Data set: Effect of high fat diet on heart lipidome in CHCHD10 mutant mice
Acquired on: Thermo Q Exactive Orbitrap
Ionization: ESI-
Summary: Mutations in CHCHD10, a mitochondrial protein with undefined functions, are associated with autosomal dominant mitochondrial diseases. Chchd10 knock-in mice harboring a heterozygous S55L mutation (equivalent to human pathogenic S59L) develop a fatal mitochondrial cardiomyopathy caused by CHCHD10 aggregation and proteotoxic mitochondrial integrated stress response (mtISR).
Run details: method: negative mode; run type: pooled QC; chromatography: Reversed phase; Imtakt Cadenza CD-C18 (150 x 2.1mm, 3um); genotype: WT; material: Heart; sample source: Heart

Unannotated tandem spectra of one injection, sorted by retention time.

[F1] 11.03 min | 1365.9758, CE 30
strong (>30%): 767.3350 753.2029 579.1163 375.1849 98.8853

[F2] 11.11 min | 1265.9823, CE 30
strong (>30%): 1060.5507 1048.6282 940.5366 549.4621 166.9445 120.9947 51.0440

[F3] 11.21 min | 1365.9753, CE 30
strong (>30%): 890.1990 813.7465 757.5292 304.6787 283.9403 271.7822 94.8866 84.1140

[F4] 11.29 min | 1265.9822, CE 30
strong (>30%): 515.7517 266.2707 217.3908 175.4108 97.3653 85.2407 75.4095 66.7486 55.3336 50.0743

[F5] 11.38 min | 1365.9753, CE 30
strong (>30%): 1148.0470 912.5055 778.2775 645.3384 128.9294 55.9813

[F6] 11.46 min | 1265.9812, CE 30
strong (>30%): 102.0761 97.0955 79.8877 76.9182 76.0000

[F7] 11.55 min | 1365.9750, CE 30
strong (>30%): 801.7037 541.1854 208.8742 109.1040 62.0703

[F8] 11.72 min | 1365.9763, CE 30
strong (>30%): 1304.8408 381.3951 371.0453 365.1248 321.3417 222.8159

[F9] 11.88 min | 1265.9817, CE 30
strong (>30%): 919.3425 741.4822 241.7548 230.0426

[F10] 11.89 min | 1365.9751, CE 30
strong (>30%): 971.2057 734.4048 596.3548 590.6845 186.9286

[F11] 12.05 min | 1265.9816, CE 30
strong (>30%): 424.1828 208.9965 87.9382 65.0604 56.9829

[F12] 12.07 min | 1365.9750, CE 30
strong (>30%): 636.7676 607.7911 354.7076 172.9215 167.1244

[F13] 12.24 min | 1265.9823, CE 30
strong (>30%): 165.0400 160.1968 142.0788 68.8881 66.9534

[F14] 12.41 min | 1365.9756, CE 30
strong (>30%): 1242.9883 1210.3909 1026.5184 967.3491 896.7650 395.3695 344.0316 213.2418 156.9875 151.8068 121.9729

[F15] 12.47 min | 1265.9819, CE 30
strong (>30%): 1161.7808 1158.4592 459.9488 408.4187 314.1497 268.3215

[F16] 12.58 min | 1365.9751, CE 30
strong (>30%): 609.0045 539.5059 514.6757 473.7104 335.3701 264.1247 243.8665 137.0036 51.9421

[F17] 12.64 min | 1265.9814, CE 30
strong (>30%): 720.5709 604.2523 575.9246 553.4658 364.1604 362.7544 97.0725

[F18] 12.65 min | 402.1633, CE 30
strong (>30%): 402.1638 366.1862 118.8996 99.9259
medium (5-30%): 299.9977 261.7141 135.9031 134.8951 129.9753 118.9243 116.9287 115.9211
weak (<5%): 61.9645

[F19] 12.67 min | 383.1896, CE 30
strong (>30%): 383.1891 116.9285 99.9257
medium (5-30%): 377.8032 369.8209 173.8919 115.9206 100.9332
weak (<5%): 63.0180

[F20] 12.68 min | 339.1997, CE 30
strong (>30%): 339.1998
weak (<5%): 322.2550 183.0117 143.0306 113.8669 99.0813 61.9882 55.0621

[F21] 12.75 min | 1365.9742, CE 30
strong (>30%): 862.5764 854.7042 643.3391 626.7335 616.9007 570.0307 331.7753

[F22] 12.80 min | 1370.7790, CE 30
strong (>30%): 590.5593 459.0059 402.0276 300.2547 299.0368 279.0493 235.9855 181.9552 137.1750 130.1232 87.0085 74.0245 70.0698 56.9372

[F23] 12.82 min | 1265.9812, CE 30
strong (>30%): 449.4875 325.2436 169.1047 62.0089

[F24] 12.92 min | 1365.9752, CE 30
strong (>30%): 1176.3285 490.3479 267.2857 155.9920

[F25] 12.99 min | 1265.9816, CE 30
strong (>30%): 1101.0902 952.0435 721.9218 679.2619 181.9604 175.9213 143.9774 139.9996 121.9630

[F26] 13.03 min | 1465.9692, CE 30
strong (>30%): 1356.8563 1026.5466 826.9709 586.3134 84.0635

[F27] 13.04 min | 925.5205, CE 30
strong (>30%): 279.2326 171.0064 152.9958 78.9589
medium (5-30%): 842.1878 788.5134 478.5676 447.8448 288.1286 281.2511 241.0113 199.8742 123.9911 109.8655

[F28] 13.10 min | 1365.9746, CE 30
strong (>30%): 738.3149 552.7844 502.0619 494.0498 447.5198 332.7581

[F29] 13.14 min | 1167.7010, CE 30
strong (>30%): 766.1671 627.4767 306.0827 203.0451 142.9612 131.9544 87.0087 75.0089 74.0246 59.0001

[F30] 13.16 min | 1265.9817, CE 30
strong (>30%): 1090.5199 690.7107 660.9769 606.8668 601.3431 474.9009 468.8123 118.8946 67.0480

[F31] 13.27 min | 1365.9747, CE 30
strong (>30%): 1094.2089 332.1490 239.8021 147.1467 103.0512 62.9043

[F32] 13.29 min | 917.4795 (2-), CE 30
strong (>30%): 290.0887 112.9858 87.0087
medium (5-30%): 1565.4680 799.8389 270.1565 77.0614 76.0599 67.6615

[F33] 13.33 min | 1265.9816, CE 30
strong (>30%): 1197.8662 539.3213 333.0764 270.8694 110.1204 95.1019 61.9273 60.8996

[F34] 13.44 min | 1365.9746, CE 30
strong (>30%): 1193.1934 489.1984 337.6188 320.5084 194.7120 137.7796 133.4215 118.3404 78.3154 77.0793 60.7352 59.7863 55.6012 50.3127

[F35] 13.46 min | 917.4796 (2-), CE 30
strong (>30%): 1808.3960 1156.1523 87.0087
medium (5-30%): 886.9894 794.8862 554.9250 176.1006 162.6829 112.9857 98.4324 79.4262

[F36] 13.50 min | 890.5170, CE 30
strong (>30%): 112.9857
medium (5-30%): 341.7255 327.0594 84.0713 80.9725

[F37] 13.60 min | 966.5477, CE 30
strong (>30%): 112.9857
medium (5-30%): 948.3815 899.6797 855.1519 665.8060 540.9287 385.2407 268.9258 216.9499 208.2631 67.9741

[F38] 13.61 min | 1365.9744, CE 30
strong (>30%): 944.0085 447.1800 340.6763 338.3675 330.8968 210.9201 208.1922 137.0765

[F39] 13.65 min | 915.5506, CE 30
strong (>30%): 61.9881
medium (5-30%): 492.7337 377.3088 216.0046 149.8156 112.9863 91.9864 88.9936
weak (<5%): 50.9464

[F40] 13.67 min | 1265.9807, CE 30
strong (>30%): 636.4775 595.8343 431.2908 245.8855 68.0823 50.0617

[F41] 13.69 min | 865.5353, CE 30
strong (>30%): 61.9881
medium (5-30%): 161.0328 128.8318 119.9000 71.9041

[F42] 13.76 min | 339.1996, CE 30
strong (>30%): 339.1995
weak (<5%): 125.1368 119.9928 67.9340

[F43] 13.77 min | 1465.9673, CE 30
strong (>30%): 1118.5349 943.0753 856.7480 836.2180 745.6443 607.8489 141.0906 112.1066

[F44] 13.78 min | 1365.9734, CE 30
strong (>30%): 856.5035 489.0807 436.8606 269.8625 129.1632

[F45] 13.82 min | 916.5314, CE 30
strong (>30%): 112.9856
weak (<5%): 151.1484 137.0329 61.9881

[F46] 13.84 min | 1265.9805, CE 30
strong (>30%): 549.9717 96.8634 85.9232 81.0784

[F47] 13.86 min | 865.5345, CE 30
strong (>30%): 61.9881
medium (5-30%): 284.6377 107.3454 91.8093 88.3905
weak (<5%): 183.3722 170.2277 154.7456 120.9642 115.0463 76.7188 60.1655

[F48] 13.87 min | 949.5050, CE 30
strong (>30%): 881.5154 403.1484 255.2328 61.0609

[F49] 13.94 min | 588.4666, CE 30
strong (>30%): 588.4668
weak (<5%): 362.7139 333.2070 192.1709 92.1032 80.9648

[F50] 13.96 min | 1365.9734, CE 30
strong (>30%): 1291.4918 995.7139 853.0533 655.4665 450.0526 385.7355

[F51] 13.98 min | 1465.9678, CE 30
strong (>30%): 1074.4823 453.7154 428.2638 425.4831 219.1951 213.9732 148.1955 123.9902 101.8741 98.9573
